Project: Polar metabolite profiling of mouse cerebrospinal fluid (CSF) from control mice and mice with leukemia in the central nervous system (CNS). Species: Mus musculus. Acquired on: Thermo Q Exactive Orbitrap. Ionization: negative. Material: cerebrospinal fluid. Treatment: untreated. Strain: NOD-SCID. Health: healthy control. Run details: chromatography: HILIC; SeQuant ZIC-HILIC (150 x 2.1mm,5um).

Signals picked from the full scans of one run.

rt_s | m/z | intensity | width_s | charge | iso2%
528 | 299.022 | 6.9e5 | 6 | - | -
528 | 223.046 | 6.1e5 | 5 | - | -
528 | 376.089 | 5.8e5 | 5 | - | -
528 | 332.044 | 5.6e5 | 5 | - | -
528 | 480.089 | 5.4e5 | 5 | - | -
528 | 287.030 | 4.7e5 | 8 | - | -
528 | 290.089 | 4.7e5 | 11 | - | -
529 | 335.072 | 5.2e5 | 6 | - | -
530 | 365.043 | 1.3e6 | 8 | - | -
530 | 344.031 | 1.2e6 | 10 | - | -
530 | 235.010 | 7.9e5 | 8 | - | -
530 | 405.048 | 7.9e5 | 5 | - | -
530 | 319.031 | 7.5e5 | 5 | - | -
530 | 345.047 | 7.3e5 | 13 | - | -
530 | 477.070 | 6.9e5 | 8 | - | -
530 | 447.060 | 5.5e5 | 10 | - | -
530 | 333.019 | 5.2e5 | 5 | - | -
530 | 331.046 | 5.1e5 | 5 | - | -
530 | 361.041 | 5.0e5 | 3 | - | -
530 | 251.041 | 4.7e5 | 5 | - | -
531 | 276.988 | 6.2e5 | 5 | - | -
531 | 540.987 | 6.2e5 | 5 | - | -
531 | 118.051 | 4.3e6 | 19 | - | -
531 | 586.993 | 4.2e6 | 3 | 1 | -
531 | 214.997 | 3.6e6 | 14 | - | -
531 | 144.994 | 3.1e6 | 10 | - | -
531 | 145.031 | 2.9e6 | 6 | - | -
531 | 154.062 | 2.5e6 | 13 | - | -
531 | 145.027 | 2.0e6 | 8 | - | -
531 | 130.062 | 1.7e6 | 13 | - | -
531 | 188.057 | 1.6e6 | 13 | - | -
531 | 72.943 | 1.4e6 | 17 | - | -
531 | 439.074 | 9.2e5 | 13 | - | -
531 | 412.074 | 6.3e5 | 5 | - | -
531 | 523.076 | 4.9e5 | 8 | - | -
532 | 500.126 | 2.1e6 | 10 | - | -
532 | 423.060 | 7.3e5 | 13 | - | -
532 | 420.059 | 6.4e5 | 10 | - | -
533 | 220.046 | 3.3e6 | 12 | - | -
533 | 155.000 | 2.5e6 | 6 | - | -
533 | 378.037 | 2.3e6 | 7 | - | -
533 | 132.868 | 1.9e6 | 13 | - | -
533 | 515.089 | 1.6e6 | 13 | 1 | -
533 | 333.028 | 1.5e6 | 10 | - | -
533 | 160.842 | 1.5e6 | 8 | - | -
533 | 350.042 | 1.4e6 | 10 | - | -
533 | 184.025 | 1.4e6 | 6 | - | -
533 | 134.865 | 1.4e6 | 11 | - | -
533 | 283.023 | 1.4e6 | 10 | - | -
533 | 431.064 | 1.2e6 | 5 | - | -
533 | 70.946 | 1.1e6 | 6 | - | -
533 | 343.052 | 1.1e6 | 24 | - | -
533 | 395.084 | 9.5e5 | 27 | - | -
533 | 509.096 | 7.8e5 | 25 | - | -
533 | 360.039 | 7.7e5 | 6 | - | -
533 | 337.020 | 6.4e5 | 6 | - | -
533 | 332.068 | 4.8e5 | 5 | - | -
533 | 318.084 | 4.8e5 | 5 | - | -
533 | 275.054 | 4.4e5 | 5 | - | -
534 | 437.075 | 1.2e6 | 14 | 1 | -
534 | 197.022 | 3.6e6 | 21 | - | -
534 | 323.043 | 3.1e6 | 10 | 1 | -
534 | 423.090 | 2.8e6 | 8 | 1 | -
534 | 361.023 | 1.7e6 | 8 | - | -
534 | 216.993 | 1.5e6 | 8 | - | -
534 | 155.018 | 1.5e6 | 13 | - | -
534 | 162.839 | 1.5e6 | 6 | - | -
534 | 307.056 | 1.1e6 | 11 | - | -
534 | 350.975 | 1.0e6 | 17 | - | -
534 | 408.084 | 9.3e5 | 21 | - | -
534 | 367.106 | 8.1e5 | 6 | - | -
534 | 295.067 | 7.9e5 | 5 | - | -
534 | 393.080 | 7.0e5 | 8 | - | -
534 | 493.065 | 6.7e5 | 14 | - | -
534 | 487.095 | 6.6e5 | 5 | - | -
534 | 360.026 | 5.8e5 | 7 | - | -
534 | 229.959 | 5.8e5 | 10 | - | -
534 | 298.057 | 5.6e5 | 10 | - | -
534 | 501.129 | 4.5e5 | 10 | - | -
534 | 332.031 | 4.4e5 | 3 | - | -
536 | 196.025 | 2.5e6 | 10 | - | -
536 | 319.048 | 2.0e6 | 6 | - | -
536 | 154.993 | 1.8e6 | 30 | - | -
536 | 429.090 | 1.6e6 | 10 | - | -
536 | 318.051 | 9.2e5 | 5 | - | -
536 | 361.078 | 9.1e5 | 21 | - | -
536 | 250.057 | 8.1e5 | 10 | - | -
536 | 238.065 | 7.7e5 | 8 | - | -
536 | 226.997 | 6.6e5 | 6 | - | -
536 | 273.073 | 6.3e5 | 16 | - | -
536 | 327.047 | 5.9e5 | 5 | - | -
536 | 363.094 | 5.9e5 | 13 | - | -
536 | 344.008 | 5.8e5 | 14 | - | -
536 | 228.052 | 5.3e5 | 8 | - | -
536 | 366.971 | 5.3e5 | 5 | - | -
536 | 310.104 | 5.3e5 | 3 | - | -
536 | 402.014 | 5.2e5 | 8 | - | -
536 | 244.046 | 5.1e5 | 5 | - | -
536 | 479.068 | 5.0e5 | 10 | - | -
536 | 496.099 | 4.7e5 | 3 | - | -
537 | 409.080 | 2.9e6 | 22 | 1 | -
537 | 326.045 | 9.6e5 | 8 | - | -
538 | 197.808 | 3.1e6 | 11 | - | -
538 | 84.009 | 3.0e6 | 24 | - | -
538 | 135.025 | 2.2e6 | 14 | - | -
538 | 364.992 | 2.1e6 | 3 | - | -
538 | 195.811 | 2.1e6 | 13 | - | -
538 | 329.073 | 1.9e6 | 13 | - | -
538 | 391.089 | 1.6e6 | 13 | - | -
538 | 199.805 | 1.4e6 | 8 | - | -
538 | 341.037 | 1.3e6 | 13 | - | -
538 | 426.938 | 1.2e6 | 5 | - | -
538 | 223.046 | 1.2e6 | 16 | - | -
538 | 294.083 | 1.0e6 | 6 | - | -
538 | 371.020 | 8.9e5 | 5 | - | -
538 | 276.988 | 6.5e5 | 5 | - | -
538 | 422.004 | 6.3e5 | 16 | - | -
538 | 321.094 | 5.9e5 | 5 | - | -
538 | 271.046 | 5.7e5 | 5 | - | -
538 | 263.088 | 5.3e5 | 8 | - | -
538 | 272.089 | 5.2e5 | 5 | - | -
539 | 439.149 | 1.4e6 | 10 | 1 | -
539 | 357.068 | 5.1e6 | 8 | 1 | -
539 | 165.046 | 4.9e6 | 11 | - | -
539 | 345.068 | 3.7e6 | 11 | 1 | -
539 | 331.073 | 3.3e6 | 16 | - | -
539 | 369.085 | 3.1e6 | 12 | - | -
539 | 168.012 | 3.1e6 | 13 | - | -
539 | 275.041 | 2.7e6 | 22 | 1 | 34
539 | 327.057 | 2.5e6 | 10 | - | -
539 | 164.984 | 2.3e6 | 11 | - | -
539 | 155.035 | 1.7e6 | 27 | - | -
539 | 215.022 | 1.2e6 | 13 | - | -
539 | 255.992 | 1.1e6 | 13 | - | -
539 | 343.033 | 1.0e6 | 12 | - | -
539 | 276.073 | 9.1e5 | 11 | - | -
539 | 275.093 | 9.1e5 | 4 | - | -
539 | 241.035 | 8.9e5 | 16 | - | -
539 | 397.080 | 8.9e5 | 6 | - | -
539 | 271.057 | 8.4e5 | 8 | - | -
539 | 338.098 | 7.9e5 | 5 | - | -
539 | 339.108 | 7.1e5 | 5 | - | -
539 | 306.084 | 7.0e5 | 6 | - | -
539 | 387.079 | 6.0e5 | 7 | - | -
539 | 227.020 | 5.6e5 | 11 | - | -
539 | 261.025 | 5.6e5 | 5 | - | -
539 | 381.014 | 5.5e5 | 8 | - | -
539 | 358.050 | 4.9e5 | 5 | - | -
539 | 118.023 | 4.8e5 | 6 | - | -
539 | 303.054 | 4.7e5 | 3 | - | -
539 | 272.042 | 4.4e5 | 5 | - | -
539 | 455.068 | 4.4e5 | 5 | - | -
541 | 339.053 | 2.4e6 | 12 | - | -
541 | 233.067 | 1.5e6 | 11 | - | -
541 | 222.999 | 1.2e6 | 8 | - | -
541 | 407.084 | 1.0e6 | 22 | - | -
541 | 403.089 | 9.8e5 | 8 | - | -
541 | 368.089 | 9.2e5 | 11 | - | -
541 | 396.025 | 8.0e5 | 11 | - | -
541 | 387.024 | 7.6e5 | 8 | - | -
541 | 232.046 | 7.5e5 | 12 | - | -
541 | 397.111 | 7.3e5 | 10 | - | -
541 | 392.065 | 7.2e5 | 5 | - | -
541 | 279.072 | 7.0e5 | 10 | - | -
541 | 84.770 | 6.6e5 | 10 | - | -
541 | 355.069 | 6.4e5 | 3 | - | -
541 | 244.047 | 6.2e5 | 6 | - | -
541 | 169.062 | 5.8e5 | 11 | - | -
541 | 107.024 | 5.7e5 | 6 | - | -
541 | 236.078 | 5.7e5 | 14 | - | -
541 | 225.041 | 5.3e5 | 5 | - | -
541 | 405.084 | 5.2e5 | 6 | - | -
541 | 337.076 | 4.9e5 | 5 | - | -
541 | 399.024 | 4.7e5 | 6 | - | -
542 | 497.096 | 1.2e6 | 16 | - | -
542 | 342.082 | 1.2e6 | 11 | - | -
542 | 371.030 | 8.5e5 | 11 | - | -
542 | 287.041 | 5.0e6 | 10 | - | -
542 | 373.045 | 4.2e6 | 8 | 1 | -
542 | 355.035 | 2.8e6 | 7 | 1 | -
542 | 193.035 | 2.3e6 | 16 | - | -
542 | 165.050 | 2.2e6 | 11 | - | -
542 | 359.047 | 1.9e6 | 13 | - | -
542 | 165.097 | 1.9e6 | 8 | - | -
542 | 280.068 | 1.7e6 | 10 | - | -
542 | 249.025 | 1.5e6 | 16 | - | -
542 | 233.030 | 1.2e6 | 16 | - | -
542 | 339.102 | 1.0e6 | 11 | - | -
542 | 355.059 | 9.7e5 | 13 | - | -
542 | 325.998 | 9.6e5 | 10 | - | -
542 | 419.084 | 9.4e5 | 16 | - | -
542 | 338.099 | 8.2e5 | 8 | - | -
542 | 246.062 | 8.2e5 | 16 | - | -
542 | 130.015 | 7.6e5 | 27 | - | -
542 | 321.064 | 7.2e5 | 24 | - | -
542 | 319.079 | 7.0e5 | 14 | - | -
542 | 535.097 | 6.4e5 | 11 | - | -
542 | 299.041 | 6.2e5 | 6 | - | -
542 | 422.041 | 5.8e5 | 3 | - | -
542 | 243.051 | 5.2e5 | 5 | - | -
542 | 349.040 | 5.1e5 | 8 | - | -
542 | 339.040 | 5.1e5 | 10 | - | -
542 | 289.021 | 5.0e5 | 8 | - | -
542 | 393.104 | 4.8e5 | 5 | - | -
542 | 366.971 | 4.7e5 | 6 | - | -
542 | 283.067 | 4.4e5 | 5 | - | -
544 | 142.015 | 3.0e6 | 40 | - | -
544 | 353.072 | 2.7e6 | 14 | 1 | -
544 | 320.063 | 1.8e6 | 16 | - | -
544 | 191.037 | 1.7e6 | 14 | - | -
544 | 289.057 | 1.4e6 | 19 | - | -
544 | 428.030 | 1.3e6 | 12 | 1 | -
544 | 309.916 | 1.3e6 | 8 | - | -
544 | 352.069 | 1.1e6 | 11 | - | -
544 | 369.014 | 1.1e6 | 10 | - | -
544 | 149.046 | 9.1e5 | 10 | - | -
544 | 190.040 | 8.7e5 | 6 | - | -
544 | 466.089 | 8.1e5 | 15 | - | -
544 | 335.079 | 8.0e5 | 13 | - | -
544 | 451.022 | 7.7e5 | 10 | - | -
544 | 394.081 | 7.4e5 | 5 | - | -
544 | 417.068 | 6.9e5 | 6 | - | -
544 | 315.094 | 6.0e5 | 13 | - | -
544 | 336.074 | 5.3e5 | 6 | - | -
544 | 224.996 | 4.4e5 | 4 | - | -
544 | 513.109 | 4.4e5 | 6 | - | -
545 | 291.072 | 3.2e6 | 19 | - | -
545 | 263.041 | 2.7e6 | 24 | 1 | -
545 | 412.099 | 5.3e5 | 11 | - | -
546 | 161.046 | 4.3e6 | 17 | - | -
546 | 367.069 | 3.2e6 | 10 | - | -
546 | 262.057 | 2.9e6 | 14 | - | -
546 | 343.042 | 2.3e6 | 13 | 1 | -
546 | 377.073 | 1.3e6 | 22 | - | -
546 | 367.033 | 1.2e6 | 18 | - | -
546 | 381.104 | 8.7e5 | 10 | - | -
546 | 207.051 | 8.7e5 | 40 | - | -
546 | 366.073 | 8.3e5 | 8 | - | -
546 | 325.059 | 8.1e5 | 10 | - | -
546 | 339.036 | 7.5e5 | 19 | - | -
546 | 263.022 | 7.2e5 | 5 | - | -
546 | 228.052 | 6.4e5 | 8 | - | -
546 | 523.112 | 6.0e5 | 10 | - | -
546 | 245.078 | 6.0e5 | 11 | - | -
546 | 200.986 | 5.9e5 | 8 | - | -
546 | 527.124 | 5.6e5 | 6 | - | -
546 | 449.094 | 5.3e5 | 5 | - | -
546 | 453.089 | 5.0e5 | 6 | - | -
546 | 553.122 | 4.9e5 | 8 | - | -
547 | 467.086 | 2.9e6 | 17 | 1 | -
547 | 351.094 | 2.4e6 | 14 | - | -
547 | 359.120 | 7.0e5 | 6 | - | -
547 | 527.044 | 6.7e5 | 11 | - | -
547 | 391.069 | 6.0e5 | 16 | - | -
547 | 438.094 | 3.3e6 | 10 | - | -
547 | 411.096 | 2.8e6 | 14 | - | -
547 | 352.094 | 2.4e6 | 16 | - | -
547 | 393.068 | 2.2e6 | 19 | - | -
547 | 377.054 | 1.7e6 | 7 | - | -
547 | 347.063 | 1.4e6 | 19 | - | -
547 | 145.009 | 1.4e6 | 10 | - | -
547 | 453.070 | 1.1e6 | 7 | - | -
547 | 192.051 | 1.1e6 | 14 | - | -
547 | 293.069 | 1.1e6 | 22 | - | -
547 | 403.053 | 9.1e5 | 26 | - | -
547 | 420.068 | 9.1e5 | 11 | - | -
547 | 82.954 | 8.4e5 | 17 | - | -
547 | 451.090 | 8.0e5 | 16 | - | -
547 | 95.014 | 7.9e5 | 17 | - | -
547 | 483.116 | 7.1e5 | 17 | - | -
547 | 284.041 | 7.0e5 | 10 | - | -
547 | 380.065 | 6.8e5 | 13 | - | -
547 | 171.041 | 6.6e5 | 11 | - | -
547 | 469.101 | 6.3e5 | 16 | - | -
547 | 383.064 | 6.2e5 | 11 | - | -
547 | 367.106 | 5.6e5 | 11 | - | -
547 | 465.105 | 5.5e5 | 17 | - | -
547 | 315.036 | 5.3e5 | 16 | - | -
547 | 332.075 | 5.2e5 | 16 | - | -
547 | 281.031 | 5.2e5 | 11 | - | -
547 | 495.116 | 5.0e5 | 10 | - | -
547 | 563.949 | 4.8e5 | 5 | - | -
547 | 319.031 | 4.8e5 | 5 | - | -
547 | 324.047 | 4.5e5 | 5 | - | -
548 | 385.042 | 1.7e6 | 11 | 1 | -
548 | 269.014 | 6.6e5 | 19 | - | -
549 | 143.035 | 4.3e6 | 29 | - | -
549 | 381.085 | 2.2e6 | 10 | - | -
549 | 294.055 | 1.7e6 | 22 | - | -
549 | 453.106 | 1.4e6 | 11 | - | -
549 | 221.030 | 1.4e6 | 11 | - | -
549 | 215.020 | 1.2e6 | 25 | - | -
549 | 206.031 | 9.4e5 | 43 | - | -
549 | 163.061 | 9.1e5 | 72 | - | -
549 | 421.099 | 7.4e5 | 8 | - | -
549 | 365.073 | 6.9e5 | 14 | - | -
549 | 170.046 | 6.8e5 | 13 | - | -
549 | 114.020 | 6.0e5 | 10 | - | -
549 | 495.080 | 6.0e5 | 8 | - | -
549 | 433.099 | 5.6e5 | 13 | - | -
549 | 348.094 | 5.4e5 | 16 | - | -
550 | 153.031 | 2.6e6 | 91 | - | -
550 | 357.047 | 2.1e6 | 17 | - | -
550 | 437.075 | 1.9e6 | 14 | 1 | -
550 | 418.068 | 1.8e6 | 10 | - | -
550 | 131.035 | 1.5e6 | 22 | - | -
550 | 376.061 | 1.2e6 | 22 | - | -
550 | 278.057 | 1.1e6 | 10 | - | -
550 | 389.073 | 8.0e5 | 16 | - | -
550 | 260.041 | 8.0e5 | 13 | - | -
550 | 104.035 | 6.8e5 | 6 | - | -
550 | 198.041 | 6.8e5 | 6 | - | -
550 | 406.100 | 6.5e5 | 16 | - | -
550 | 481.101 | 6.5e5 | 11 | - | -
550 | 97.030 | 6.3e5 | 21 | - | -
550 | 283.067 | 5.5e5 | 5 | - | -
550 | 334.059 | 5.5e5 | 11 | - | -
550 | 361.058 | 5.2e5 | 3 | - | -
550 | 269.030 | 5.0e5 | 14 | - | -
550 | 549.091 | 4.9e5 | 11 | - | -
550 | 114.028 | 4.9e5 | 10 | - | -
550 | 433.044 | 4.8e5 | 11 | - | -
551 | 391.052 | 9.4e5 | 21 | - | -
551 | 421.080 | 7.2e5 | 19 | - | -
552 | 125.024 | 4.6e6 | 78 | 1 | -
552 | 135.035 | 1.4e6 | 8 | - | -
552 | 266.088 | 1.3e6 | 22 | - | -
552 | 325.126 | 1.2e6 | 8 | - | -
552 | 282.062 | 1.1e6 | 11 | - | -
552 | 181.014 | 7.6e5 | 16 | - | -
552 | 457.084 | 7.0e5 | 15 | - | -
552 | 222.062 | 6.1e5 | 11 | - | -
552 | 145.051 | 5.9e5 | 10 | - | -
552 | 173.046 | 5.8e5 | 14 | - | -
552 | 214.049 | 5.6e5 | 8 | - | -
552 | 364.069 | 5.6e5 | 14 | - | -
552 | 185.046 | 4.8e5 | 10 | - | -
553 | 88.988 | 5.1e6 | 45 | - | -
553 | 333.048 | 1.5e6 | 29 | - | -
553 | 122.025 | 1.2e6 | 80 | - | -
553 | 417.049 | 1.2e6 | 17 | - | -
553 | 328.068 | 1.1e6 | 16 | - | -
553 | 407.064 | 1.1e6 | 13 | - | -
553 | 202.072 | 9.2e5 | 19 | - | -
553 | 378.037 | 7.9e5 | 12 | - | -
553 | 363.057 | 7.6e5 | 24 | - | -
553 | 197.996 | 6.8e5 | 6 | - | -
553 | 178.992 | 6.4e5 | 49 | - | -
553 | 127.040 | 6.1e5 | 14 | - | -
553 | 491.085 | 5.6e5 | 5 | - | -
553 | 279.036 | 5.4e5 | 45 | - | -
553 | 371.084 | 4.9e5 | 8 | - | -
553 | 280.056 | 4.6e5 | 5 | - | -
553 | 433.080 | 4.5e5 | 11 | - | -
553 | 196.025 | 4.4e5 | 6 | - | -
553 | 227.020 | 4.4e5 | 5 | - | -
555 | 379.070 | 3.8e6 | 10 | 1 | -
555 | 109.041 | 2.9e6 | 124 | - | -
555 | 140.035 | 2.4e6 | 64 | - | -
555 | 141.019 | 2.2e6 | 86 | - | -
555 | 465.070 | 2.0e6 | 15 | 1 | -
555 | 80.965 | 1.9e6 | 89 | - | -
555 | 158.046 | 1.5e6 | 35 | - | -
555 | 115.040 | 1.4e6 | 21 | - | -
555 | 378.074 | 1.1e6 | 6 | - | -
555 | 389.054 | 1.1e6 | 16 | - | -
555 | 146.059 | 1.0e6 | 14 | - | -
555 | 112.040 | 9.7e5 | 48 | - | -
555 | 181.039 | 7.9e5 | 8 | - | -
555 | 145.067 | 7.3e5 | 6 | - | -
555 | 87.045 | 5.9e5 | 13 | - | -
555 | 247.035 | 5.4e5 | 10 | - | -
555 | 123.009 | 4.5e5 | 6 | - | -
557 | 264.073 | 4.1e6 | 17 | 1 | -
557 | 383.048 | 3.3e6 | 12 | 1 | -
557 | 257.982 | 2.2e6 | 5 | - | -
557 | 445.044 | 2.2e6 | 11 | 1 | -
557 | 362.042 | 2.1e6 | 10 | - | -
557 | 160.062 | 1.5e6 | 43 | - | -
557 | 277.038 | 1.3e6 | 34 | - | -
557 | 353.993 | 1.3e6 | 16 | - | -
557 | 395.064 | 1.2e6 | 19 | - | -
557 | 120.038 | 1.0e6 | 17 | - | -
557 | 364.042 | 1.0e6 | 14 | - | -
557 | 392.037 | 9.5e5 | 13 | - | -
557 | 168.030 | 8.2e5 | 21 | - | -
557 | 191.028 | 7.6e5 | 11 | - | -
557 | 125.036 | 7.2e5 | 13 | - | -
557 | 259.984 | 6.9e5 | 3 | - | -
557 | 464.073 | 6.7e5 | 10 | - | -
557 | 154.051 | 6.6e5 | 43 | - | -
557 | 425.004 | 6.0e5 | 6 | - | -
557 | 388.058 | 5.7e5 | 5 | - | -
557 | 151.994 | 5.7e5 | 62 | - | -
557 | 125.995 | 4.9e5 | 16 | - | -
557 | 338.017 | 4.6e5 | 11 | - | -
557 | 100.012 | 4.5e5 | 6 | - | -
558 | 197.977 | 8.4e5 | 14 | - | -
558 | 276.988 | 8.1e5 | 5 | - | -
558 | 308.981 | 5.6e5 | 6 | - | -
